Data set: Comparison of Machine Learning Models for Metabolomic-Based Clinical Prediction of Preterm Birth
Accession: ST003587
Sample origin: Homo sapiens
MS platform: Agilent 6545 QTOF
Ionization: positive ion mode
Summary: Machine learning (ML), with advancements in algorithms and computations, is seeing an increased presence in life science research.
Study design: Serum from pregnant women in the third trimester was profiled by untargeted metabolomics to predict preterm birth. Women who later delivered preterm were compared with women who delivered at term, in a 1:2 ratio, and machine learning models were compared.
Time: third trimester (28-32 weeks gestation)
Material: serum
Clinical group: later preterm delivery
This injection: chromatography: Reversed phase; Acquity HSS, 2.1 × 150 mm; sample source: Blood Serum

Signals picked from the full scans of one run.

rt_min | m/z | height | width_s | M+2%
3.62 | 263.080 | 4.3e2 | 3 | -
3.62 | 88.510 | 4.9e2 | 8 | -
3.62 | 208.095 | 4.8e2 | 3 | -
3.62 | 132.102 | 3.9e2 | 4 | -
3.62 | 179.068 | 3.1e2 | 2 | -
3.63 | 168.100 | 5.4e2 | 4 | -
3.63 | 194.079 | 2.9e2 | 2 | -
3.63 | 259.078 | 4.6e2 | 3 | -
3.64 | 189.124 | 6.4e2 | 3 | -
3.64 | 478.251 | 4.2e2 | 4 | -
3.65 | 177.052 | 3.2e2 | 2 | -
3.66 | 245.099 | 1.1e3 | 4 | -
3.66 | 171.100 | 9.5e2 | 3 | -
3.66 | 117.549 | 9.2e2 | 3 | -
3.66 | 185.105 | 3.3e2 | 2 | -
3.67 | 249.157 | 1.2e3 | 2 | -
3.67 | 379.192 | 5.4e2 | 3 | -
3.67 | 227.175 | 4.5e2 | 2 | -
3.67 | 144.081 | 3.1e2 | 3 | -
3.67 | 97.036 | 1.7e3 | 3 | -
3.67 | 198.043 | 1.1e3 | 3 | -
3.67 | 213.073 | 3.1e2 | 7 | -
3.68 | 208.133 | 5.9e2 | 3 | -
3.68 | 91.006 | 4.3e2 | 9 | -
3.68 | 219.084 | 3.9e2 | 3 | -
3.68 | 66.005 | 3.6e2 | 9 | -
3.68 | 144.983 | 2.9e2 | 4 | -
3.69 | 255.169 | 8.6e2 | 3 | -
3.69 | 344.157 | 4.4e2 | 3 | -
3.69 | 404.214 | 3.3e2 | 13 | -
3.70 | 303.141 | 1.1e3 | 4 | -
3.70 | 184.097 | 5.8e2 | 3 | -
3.70 | 263.080 | 3.7e2 | 4 | -
3.70 | 434.224 | 2.8e2 | 4 | -
3.70 | 158.095 | 4.4e2 | 4 | -
3.71 | 177.051 | 3.7e2 | 5 | -
3.72 | 228.092 | 4.1e2 | 8 | -
3.72 | 213.109 | 1.5e3 | 7 | -
3.72 | 102.033 | 1.3e3 | 3 | -
3.72 | 259.115 | 1.2e3 | 4 | -
3.72 | 99.080 | 5.7e2 | 4 | -
3.72 | 209.137 | 4.3e2 | 3 | -
3.73 | 180.578 | 1.8e3 | 2 | -
3.73 | 110.536 | 1.6e3 | 3 | -
3.73 | 130.030 | 1.4e3 | 2 | -
3.73 | 242.033 | 1.1e3 | 4 | -
3.73 | 271.115 | 9.8e2 | 5 | -
3.73 | 207.063 | 9.8e2 | 6 | -
3.73 | 122.545 | 6.4e2 | 3 | -
3.73 | 287.160 | 6.2e2 | 6 | -
3.73 | 136.047 | 5.5e2 | 5 | -
3.73 | 161.064 | 4.7e2 | 3 | -
3.73 | 131.551 | 4.5e2 | 3 | -
3.73 | 142.555 | 3.6e2 | 2 | -
3.73 | 142.054 | 1.6e3 | 3 | -
3.73 | 160.064 | 1.1e3 | 3 | -
3.73 | 114.055 | 8.1e2 | 4 | -
3.73 | 230.106 | 6.6e2 | 1 | -
3.73 | 109.516 | 5.2e2 | 4 | -
3.73 | 90.023 | 5.0e2 | 3 | -
3.73 | 127.041 | 4.3e2 | 2 | -
3.74 | 240.121 | 5.8e2 | 4 | -
3.74 | 200.090 | 3.9e2 | 3 | -
3.74 | 372.188 | 3.7e2 | 3 | -
3.75 | 297.130 | 4.1e2 | 4 | -
3.75 | 192.941 | 3.1e2 | 5 | -
3.76 | 193.094 | 4.3e2 | 2 | -
3.77 | 181.091 | 9.8e2 | 2 | -
3.77 | 245.099 | 1.5e3 | 4 | -
3.77 | 129.102 | 5.9e2 | 4 | -
3.77 | 330.178 | 5.7e2 | 3 | -
3.78 | 319.135 | 1.7e3 | 3 | -
3.78 | 180.100 | 1.3e3 | 5 | -
3.78 | 140.107 | 6.4e2 | 3 | -
3.78 | 155.107 | 4.4e2 | 3 | -
3.78 | 359.166 | 4.1e2 | 3 | -
3.79 | 233.125 | 1.2e3 | 3 | -
3.79 | 237.109 | 8.1e2 | 3 | -
3.79 | 254.136 | 4.1e2 | 3 | -
3.79 | 283.165 | 2.9e2 | 2 | -
3.80 | 171.113 | 8.3e2 | 3 | -
3.81 | 144.102 | 5.1e2 | 4 | -
3.81 | 178.084 | 1.2e3 | 4 | -
3.82 | 464.235 | 6.5e2 | 3 | -
3.82 | 102.092 | 5.5e2 | 3 | -
3.82 | 125.107 | 4.3e2 | 3 | -
3.83 | 229.104 | 1.7e3 | 4 | -
3.83 | 193.084 | 9.8e2 | 7 | -
3.83 | 315.147 | 8.9e2 | 4 | -
3.83 | 295.128 | 5.9e2 | 2 | -
3.83 | 545.293 | 4.4e2 | 7 | -
3.84 | 430.229 | 9.0e2 | 10 | -
3.84 | 111.081 | 4.3e2 | 7 | -
3.84 | 160.169 | 5.0e2 | 3 | -
3.85 | 245.135 | 4.4e2 | 3 | -
3.85 | 97.065 | 3.7e2 | 5 | -
3.85 | 505.300 | 3.6e2 | 9 | -
3.85 | 527.282 | 1.8e3 | 9 | -
3.85 | 181.084 | 1.7e3 | 8 | -
3.85 | 246.170 | 1.6e3 | 4 | -
3.86 | 225.073 | 9.8e2 | 15 | -
3.86 | 167.013 | 5.8e2 | 99 | -
3.86 | 483.256 | 3.7e2 | 17 | -
3.86 | 294.133 | 3.5e2 | 1 | -
3.86 | 243.083 | 7.2e2 | 7 | -
3.86 | 285.130 | 6.6e2 | 7 | -
3.87 | 185.114 | 1.1e3 | 4 | -
3.87 | 215.089 | 8.3e2 | 4 | -
3.88 | 202.180 | 3.8e2 | 2 | -
3.89 | 138.091 | 7.0e2 | 3 | -
3.89 | 134.547 | 2.9e2 | 5 | -
3.89 | 212.128 | 1.4e3 | 5 | -
3.89 | 171.064 | 7.3e2 | 4 | -
3.90 | 151.073 | 9.7e2 | 2 | -
3.90 | 191.044 | 3.8e2 | 3 | -
3.90 | 171.100 | 3.7e2 | 4 | -
3.90 | 144.985 | 3.1e2 | 5 | -
3.90 | 104.536 | 8.6e2 | 3 | -
3.90 | 196.096 | 5.6e2 | 4 | -
3.91 | 233.125 | 8.4e2 | 4 | -
3.91 | 213.042 | 4.2e2 | 2 | -
3.91 | 256.025 | 3.2e2 | 2 | -
3.91 | 199.057 | 9.1e2 | 3 | -
3.91 | 359.166 | 4.0e2 | 13 | -
3.91 | 257.135 | 3.2e2 | 3 | -
3.92 | 330.178 | 3.5e2 | 3 | -
3.93 | 246.170 | 1.7e3 | 4 | -
3.93 | 171.113 | 1.4e3 | 3 | -
3.93 | 243.120 | 1.0e3 | 9 | -
3.93 | 144.102 | 8.6e2 | 3 | -
3.93 | 208.095 | 5.5e2 | 4 | -
3.93 | 374.204 | 4.9e2 | 3 | -
3.93 | 125.107 | 4.8e2 | 3 | -
3.93 | 179.128 | 5.0e2 | 4 | -
3.93 | 192.942 | 3.0e2 | 5 | -
3.94 | 147.040 | 1.5e3 | 3 | -
3.94 | 225.159 | 1.4e3 | 4 | -
3.94 | 122.097 | 1.3e3 | 7 | -
3.94 | 289.125 | 7.3e2 | 4 | -
3.94 | 295.131 | 4.8e2 | 4 | -
3.94 | 214.918 | 4.3e2 | 37 | -
3.94 | 191.030 | 4.2e2 | 3 | -
3.94 | 404.214 | 5.4e2 | 8 | -
3.94 | 344.227 | 3.9e2 | 3 | -
3.94 | 289.150 | 2.8e2 | 3 | -
3.95 | 123.081 | 1.2e3 | 3 | -
3.95 | 247.078 | 7.3e2 | 3 | -
3.95 | 195.062 | 5.8e2 | 7 | -
3.95 | 105.033 | 5.2e2 | 2 | -
3.95 | 194.117 | 4.9e2 | 5 | -
3.95 | 125.541 | 3.5e2 | 1 | -
3.95 | 131.002 | 2.9e2 | 3 | -
3.95 | 277.152 | 1.5e3 | 3 | -
3.95 | 176.069 | 7.4e2 | 2 | -
3.96 | 192.064 | 1.1e3 | 4 | -
3.96 | 101.020 | 8.1e2 | 4 | -
3.96 | 303.131 | 6.0e2 | 3 | -
3.96 | 124.077 | 3.8e2 | 3 | -
3.96 | 170.081 | 3.6e2 | 2 | -
3.96 | 80.507 | 3.2e2 | 2 | -
3.96 | 206.012 | 4.5e2 | 3 | -
3.96 | 66.005 | 3.2e2 | 4 | -
3.97 | 211.058 | 5.5e2 | 4 | -
3.97 | 184.003 | 3.9e2 | 49 | -
3.98 | 291.167 | 9.2e2 | 3 | -
3.98 | 205.084 | 5.0e2 | 5 | -
3.98 | 203.030 | 3.0e2 | 2 | -
3.98 | 183.101 | 1.2e3 | 8 | -
3.98 | 515.282 | 5.4e2 | 8 | -
3.99 | 183.063 | 9.6e2 | 3 | -
3.99 | 140.951 | 2.7e2 | 3 | -
3.99 | 283.114 | 4.5e2 | 28 | -
3.99 | 269.134 | 4.1e2 | 6 | -
4.00 | 388.219 | 4.8e2 | 2 | -
4.00 | 656.360 | 4.1e2 | 12 | -
4.00 | 158.048 | 5.4e2 | 3 | -
4.01 | 189.013 | 7.1e2 | 4 | -
4.01 | 137.535 | 5.2e2 | 2 | -
4.01 | 131.002 | 2.8e2 | 3 | -
4.01 | 265.104 | 2.7e2 | 3 | -
4.01 | 638.351 | 1.5e3 | 11 | -
4.01 | 386.204 | 3.7e2 | 7 | -
4.01 | 350.171 | 3.6e2 | 2 | -
4.02 | 199.058 | 1.2e3 | 3 | -
4.03 | 239.089 | 1.3e3 | 4 | -
4.03 | 363.161 | 1.3e3 | 3 | -
4.03 | 198.110 | 6.0e2 | 7 | -
4.03 | 226.106 | 3.2e2 | 3 | -
4.03 | 88.932 | 3.1e2 | 12 | -
4.04 | 255.119 | 1.2e3 | 12 | -
4.04 | 181.103 | 4.2e2 | 3 | -
4.04 | 275.145 | 1.3e3 | 3 | -
4.04 | 251.088 | 6.2e2 | 3 | -
4.04 | 257.099 | 5.7e2 | 12 | -
4.04 | 107.026 | 4.3e2 | 3 | -
4.05 | 289.151 | 3.2e2 | 3 | -
4.05 | 213.073 | 8.2e2 | 3 | -
4.05 | 196.058 | 6.5e2 | 4 | -
4.05 | 189.050 | 5.4e2 | 5 | -
4.05 | 127.539 | 3.9e2 | 2 | -
4.05 | 536.269 | 3.8e2 | 2 | -
4.06 | 259.115 | 1.5e3 | 6 | -
4.06 | 142.976 | 1.4e3 | 251 | -
4.06 | 168.071 | 4.0e2 | 3 | -
4.07 | 485.272 | 1.5e3 | 9 | -
4.07 | 147.031 | 1.1e3 | 112 | -
4.07 | 165.049 | 4.2e2 | 3 | -
4.08 | 100.076 | 6.6e2 | 11 | -
4.09 | 155.107 | 4.1e2 | 5 | -
4.09 | 293.185 | 3.9e2 | 3 | -
4.09 | 169.085 | 3.1e2 | 5 | -
4.09 | 95.086 | 7.3e2 | 5 | -
4.09 | 97.065 | 6.8e2 | 7 | -
4.09 | 297.130 | 3.9e2 | 8 | -
4.09 | 211.058 | 3.2e2 | 2 | -
4.10 | 189.014 | 3.4e2 | 3 | -
4.10 | 128.106 | 3.3e2 | 2 | -
4.10 | 281.135 | 3.0e2 | 5 | -
4.10 | 115.040 | 3.7e2 | 4 | -
4.11 | 319.172 | 1.5e3 | 4 | -
4.11 | 275.080 | 4.2e2 | 4 | -
4.11 | 289.125 | 1.3e3 | 4 | -
4.11 | 215.089 | 4.6e2 | 7 | -
4.12 | 123.081 | 3.9e2 | 2 | -
4.13 | 541.298 | 6.1e2 | 20 | -
4.13 | 255.084 | 4.8e2 | 6 | -
4.14 | 116.107 | 4.0e2 | 3 | -
4.14 | 129.090 | 4.0e2 | 1 | -
4.14 | 344.193 | 9.8e2 | 8 | -
4.14 | 227.125 | 7.0e2 | 7 | -
4.14 | 202.084 | 4.9e2 | 2 | -
4.14 | 287.102 | 4.5e2 | 5 | -
4.14 | 161.560 | 4.5e2 | 3 | -
4.15 | 243.083 | 4.4e2 | 3 | -
4.15 | 144.983 | 3.6e2 | 13 | -
4.15 | 186.068 | 3.5e2 | 2 | -
4.15 | 163.073 | 1.3e3 | 3 | -
4.15 | 251.125 | 1.3e3 | 3 | -
4.15 | 177.099 | 4.2e2 | 2 | -
4.15 | 542.298 | 2.9e2 | 3 | -
4.16 | 141.091 | 3.4e2 | 3 | -
4.16 | 201.109 | 4.7e2 | 4 | -
4.16 | 221.128 | 4.5e2 | 2 | -
4.16 | 183.032 | 3.0e2 | 2 | -
4.17 | 366.237 | 1.2e3 | 3 | -
4.17 | 205.084 | 5.8e2 | 3 | -
4.17 | 189.050 | 5.8e2 | 3 | -
4.18 | 263.139 | 3.7e2 | 2 | -
4.18 | 213.073 | 1.8e3 | 3 | -
4.19 | 105.033 | 1.4e3 | 3 | -
4.19 | 263.052 | 8.2e2 | 3 | -
4.19 | 160.134 | 7.9e2 | 3 | -
4.19 | 165.052 | 5.3e2 | 3 | -
4.19 | 224.029 | 3.9e2 | 3 | -
4.19 | 237.073 | 3.3e2 | 2 | -
4.19 | 114.127 | 3.2e2 | 1 | -
4.20 | 180.065 | 8.9e2 | 4 | -
4.20 | 207.100 | 6.8e2 | 6 | -
4.20 | 333.149 | 4.6e2 | 3 | -
4.20 | 125.060 | 2.7e2 | 3 | -
4.20 | 202.047 | 6.8e2 | 3 | -
4.20 | 372.496 | 4.9e2 | 4 | -
4.20 | 550.259 | 3.2e2 | 2 | -
4.20 | 155.013 | 3.1e2 | 2 | -
4.21 | 294.085 | 3.9e2 | 5 | -
4.21 | 64.016 | 2.9e2 | 2 | -
4.21 | 197.115 | 1.8e3 | 4 | -
4.21 | 218.063 | 4.0e2 | 3 | -
4.21 | 291.167 | 2.9e2 | 2 | -
4.22 | 407.187 | 7.9e2 | 3 | -
4.23 | 193.143 | 6.9e2 | 6 | -
4.23 | 123.081 | 7.7e2 | 4 | -
4.23 | 287.145 | 2.9e2 | 4 | -
4.24 | 614.780 | 1.4e3 | 4 | -
4.24 | 362.240 | 7.9e2 | 3 | -
4.24 | 235.094 | 7.7e2 | 8 | -
4.24 | 622.763 | 4.9e2 | 3 | -
4.24 | 285.130 | 3.3e2 | 6 | -
4.24 | 116.107 | 3.0e2 | 3 | -
4.25 | 415.511 | 1.6e3 | 3 | -
4.25 | 402.863 | 9.3e2 | 3 | -
4.25 | 353.490 | 8.7e2 | 3 | -
4.25 | 217.098 | 5.8e2 | 3 | -
4.25 | 148.562 | 5.7e2 | 3 | -
4.25 | 311.885 | 1.1e3 | 3 | -
4.25 | 402.235 | 1.0e3 | 3 | -
4.25 | 312.137 | 5.7e2 | 3 | -
4.25 | 625.771 | 4.4e2 | 2 | -
4.25 | 257.099 | 3.0e2 | 5 | -
4.26 | 767.429 | 5.7e2 | 7 | -
4.26 | 521.748 | 5.5e2 | 2 | -
4.26 | 364.222 | 3.7e2 | 9 | -
4.26 | 129.091 | 3.3e2 | 2 | -
4.26 | 652.366 | 9.6e2 | 9 | -
4.26 | 253.140 | 8.2e2 | 4 | -
4.26 | 705.392 | 4.1e2 | 5 | -
4.27 | 686.807 | 8.1e2 | 4 | -
4.27 | 353.824 | 4.3e2 | 2 | -
4.27 | 450.880 | 6.3e2 | 3 | -
4.27 | 347.899 | 6.0e2 | 3 | -
4.27 | 643.291 | 4.6e2 | 2 | -
4.27 | 626.350 | 4.1e2 | 17 | -
4.27 | 326.141 | 3.8e2 | 2 | -
4.27 | 450.743 | 2.8e2 | 2 | -
4.28 | 463.529 | 7.8e2 | 4 | -
4.28 | 434.519 | 6.4e2 | 3 | -
4.28 | 348.150 | 4.7e2 | 4 | -
4.28 | 421.870 | 3.3e2 | 2 | -
4.28 | 203.139 | 3.2e2 | 2 | -
4.28 | 223.144 | 1.5e3 | 3 | -
4.28 | 177.052 | 7.3e2 | 4 | -
4.28 | 205.084 | 7.3e2 | 3 | -
4.28 | 477.305 | 4.8e2 | 1 | -
4.28 | 175.073 | 4.6e2 | 2 | -
4.28 | 504.778 | 3.6e2 | 4 | -
4.29 | 273.130 | 5.2e2 | 4 | -
4.29 | 208.095 | 5.2e2 | 3 | -
4.29 | 88.933 | 2.9e2 | 3 | -
4.30 | 243.120 | 3.8e2 | 7 | -
4.30 | 152.071 | 3.7e2 | 2 | -
4.30 | 455.261 | 2.9e2 | 2 | -
4.30 | 169.085 | 7.3e2 | 6 | -
4.31 | 275.145 | 5.8e2 | 11 | -
4.31 | 271.115 | 5.0e2 | 5 | -
4.31 | 234.110 | 9.9e2 | 3 | -
4.31 | 442.239 | 3.3e2 | 10 | -
4.31 | 221.078 | 3.1e2 | 4 | -
4.32 | 363.198 | 9.5e2 | 4 | -
4.32 | 194.116 | 4.7e2 | 10 | -
4.32 | 432.279 | 4.2e2 | 2 | -
4.33 | 441.738 | 5.7e2 | 13 | -
4.33 | 254.136 | 5.6e2 | 4 | -
4.33 | 181.085 | 3.0e2 | 7 | -
4.34 | 257.135 | 7.5e2 | 5 | -
4.34 | 386.204 | 4.3e2 | 2 | -
4.34 | 737.418 | 3.5e2 | 8 | -
4.35 | 489.222 | 1.3e3 | 4 | -
4.35 | 214.105 | 8.1e2 | 3 | -
4.35 | 752.304 | 4.4e2 | 3 | -
4.35 | 419.756 | 3.4e2 | 9 | -
4.35 | 560.311 | 3.3e2 | 5 | -
4.35 | 501.871 | 1.8e3 | 4 | -
4.35 | 860.486 | 1.3e3 | 9 | -
4.35 | 755.310 | 5.0e2 | 2 | -
4.36 | 744.320 | 1.2e3 | 3 | -
4.36 | 376.656 | 1.2e3 | 3 | -
4.36 | 707.408 | 1.2e3 | 4 | -
4.36 | 763.434 | 6.0e2 | 12 | -
4.36 | 207.063 | 4.9e2 | 17 | -
4.36 | 263.149 | 4.1e2 | 2 | -
4.36 | 878.497 | 4.1e2 | 8 | -
4.36 | 136.075 | 3.5e2 | 4 | -
4.36 | 154.086 | 1.4e3 | 3 | -
4.36 | 376.906 | 8.5e2 | 4 | -
4.36 | 400.219 | 4.7e2 | 12 | -
4.36 | 189.049 | 4.3e2 | 3 | -
4.37 | 247.141 | 5.6e2 | 3 | -
4.37 | 196.095 | 1.7e3 | 4 | -
4.37 | 861.489 | 5.6e2 | 10 | -
4.37 | 184.003 | 3.8e2 | 37 | -
4.37 | 153.091 | 3.4e2 | 2 | -
4.38 | 179.068 | 6.0e2 | 6 | -
4.38 | 114.092 | 3.9e2 | 4 | -
4.38 | 166.122 | 7.1e2 | 3 | -
4.38 | 217.098 | 3.9e2 | 3 | -
4.39 | 303.140 | 7.3e2 | 7 | -
4.39 | 238.103 | 7.0e2 | 2 | -
4.39 | 240.095 | 2.9e2 | 3 | -
4.39 | 497.773 | 6.6e2 | 12 | -
4.39 | 161.057 | 3.8e2 | 2 | -
4.40 | 451.213 | 6.3e2 | 3 | -
4.40 | 235.070 | 5.3e2 | 2 | -
4.41 | 293.083 | 9.8e2 | 3 | -
4.41 | 501.293 | 2.9e2 | 3 | -
4.41 | 284.146 | 5.1e2 | 3 | -
4.41 | 221.079 | 3.7e2 | 2 | -
4.41 | 144.983 | 3.3e2 | 3 | -
4.42 | 402.235 | 1.2e3 | 7 | -
4.42 | 238.111 | 7.1e2 | 5 | -
4.42 | 477.305 | 5.8e2 | 8 | -
4.42 | 739.329 | 5.6e2 | 3 | -
4.42 | 111.117 | 4.3e2 | 2 | -
4.42 | 303.167 | 3.8e2 | 11 | -
4.42 | 123.081 | 3.5e2 | 4 | -
4.42 | 297.129 | 2.8e2 | 9 | -
4.43 | 497.272 | 1.2e3 | 14 | -
4.43 | 506.778 | 3.1e2 | 3 | -
4.43 | 609.790 | 6.7e2 | 4 | -
4.43 | 183.101 | 5.2e2 | 8 | -
4.44 | 971.554 | 3.4e2 | 10 | -
4.44 | 86.518 | 4.6e2 | 15 | -
4.44 | 265.104 | 3.5e2 | 6 | -
4.45 | 506.277 | 4.8e2 | 14 | -
4.45 | 122.097 | 4.4e2 | 12 | -
4.45 | 139.075 | 3.7e2 | 4 | -
4.46 | 171.100 | 1.7e3 | 4 | -
4.46 | 275.136 | 1.5e3 | 3 | -
4.46 | 191.068 | 1.5e3 | 3 | -
4.46 | 749.381 | 8.4e2 | 3 | -
4.46 | 516.757 | 4.9e2 | 3 | -
